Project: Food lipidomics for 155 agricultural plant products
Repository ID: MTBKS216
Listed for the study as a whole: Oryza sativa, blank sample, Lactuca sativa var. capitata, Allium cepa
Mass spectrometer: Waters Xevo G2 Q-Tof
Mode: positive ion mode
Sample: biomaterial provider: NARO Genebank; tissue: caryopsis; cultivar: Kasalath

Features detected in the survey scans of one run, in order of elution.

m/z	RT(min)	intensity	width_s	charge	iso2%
245.1369	13.87	6.3e2	2	-	-
239.1574	13.87	7.3e2	2	-	-
260.1495	13.87	1.1e3	5	-	-
262.1655	13.87	8.9e2	3	-	-
199.0964	13.87	8.2e2	11	-	-
157.0873	13.88	1.2e3	10	-	-
139.0731	13.88	1.1e3	2	-	-
179.1063	13.88	8.8e2	7	-	-
318.1891	13.88	7.3e2	2	-	-
195.1354	13.88	7.0e2	2	-	-
269.1769	13.88	6.9e2	3	-	-
271.1548	13.88	8.2e2	4	-	-
288.1837	13.88	8.0e2	3	-	-
318.1995	13.88	7.3e2	2	-	-
199.1742	13.88	6.0e2	3	-	-
228.1975	13.89	1.3e3	5	-	-
257.1377	13.89	7.9e2	3	-	-
318.1772	13.89	7.7e2	2	-	-
139.0792	13.89	6.9e2	3	-	-
262.1596	13.89	6.8e2	2	-	-
151.0996	13.89	5.9e2	4	-	-
267.1205	13.89	9.1e2	4	-	-
391.2783	13.89	8.7e2	2	-	-
195.0964	13.89	7.1e2	2	-	-
239.1352	13.89	6.8e2	3	-	-
169.1308	13.90	6.4e2	3	-	-
123.0811	13.90	1.6e3	6	-	-
211.0966	13.90	8.7e2	7	-	-
239.1224	13.90	7.9e2	3	-	-
241.1475	13.90	6.7e2	3	-	-
229.1431	13.90	1.3e3	7	-	-
253.1428	13.90	1.1e3	3	-	-
209.1170	13.90	8.8e2	4	-	-
193.1254	13.90	7.3e2	2	-	-
237.1552	13.90	6.1e2	2	-	-
155.1072	13.91	1.5e3	16	-	-
272.1863	13.91	9.5e2	2	-	-
251.1283	13.91	6.3e2	6	-	-
109.0615	13.91	6.3e2	3	-	-
257.1744	13.91	5.9e2	3	-	-
188.9580	13.92	1.5e3	33	-	-
190.9571	13.92	1.3e3	7	-	-
185.1164	13.92	9.6e2	4	-	-
269.1396	13.92	7.0e2	5	-	-
103.9570	13.92	9.8e2	9	-	-
239.1280	13.92	8.5e2	1	-	-
197.1490	13.93	1.2e3	2	-	-
201.1143	13.93	9.1e2	1	-	-
213.1472	13.93	8.9e2	3	-	-
285.1758	13.93	6.5e2	2	-	-
253.1808	13.93	1.1e3	1	-	-
245.1377	13.93	8.8e2	3	-	-
318.1924	13.93	6.1e2	3	-	-
267.1555	13.93	9.7e2	1	-	-
274.1609	13.93	9.1e2	3	-	-
127.0757	13.93	6.2e2	2	-	-
227.2043	13.93	6.1e2	3	-	-
169.1250	13.94	6.1e2	5	-	-
171.1491	13.94	1.0e3	5	-	-
253.1495	13.94	9.9e2	2	-	-
195.1360	13.94	8.8e2	3	-	-
251.1239	13.94	8.6e2	2	-	-
257.1398	13.94	6.2e2	8	-	-
197.1569	13.94	6.2e2	3	-	-
244.1543	13.95	9.5e2	15	-	-
187.0960	13.95	7.6e2	2	-	-
195.1019	13.95	6.0e2	10	-	-
155.1057	13.95	1.4e3	3	-	-
288.1773	13.95	1.1e3	4	-	-
171.0650	13.95	6.0e2	2	-	-
243.1628	13.95	5.9e2	2	-	-
167.1065	13.96	1.3e3	4	-	-
163.1267	13.96	1.1e3	2	-	-
185.1190	13.96	8.4e2	2	-	-
239.1258	13.96	8.1e2	2	-	-
182.1919	13.96	7.0e2	2	-	-
283.1575	13.96	6.9e2	3	-	-
253.1806	13.96	6.8e2	3	-	-
251.1857	13.97	1.0e3	4	-	-
157.0843	13.97	9.0e2	2	-	-
145.9801	13.98	5.9e2	1	-	-
170.1289	13.98	1.6e3	10	-	-
137.0964	13.98	9.4e2	4	-	-
223.1345	13.98	7.5e2	5	-	-
239.1308	13.98	6.9e2	3	-	-
149.0963	13.98	6.7e2	2	-	-
139.0789	13.99	8.2e2	2	-	-
211.0919	13.99	7.8e2	2	-	-
229.1066	13.99	7.4e2	3	-	-
262.1629	13.99	7.5e2	2	-	-
181.0880	13.99	6.6e2	5	-	-
274.1666	14.00	8.6e2	5	-	-
255.1536	14.00	6.3e2	1	-	-
211.0981	14.00	1.1e3	4	-	-
243.1200	14.00	6.1e2	3	-	-
181.1234	14.00	5.9e2	7	-	-
195.1072	14.01	9.4e2	3	-	-
213.1130	14.01	1.6e3	17	-	-
129.1025	14.01	1.1e3	2	-	-
239.1259	14.01	1.1e3	2	-	-
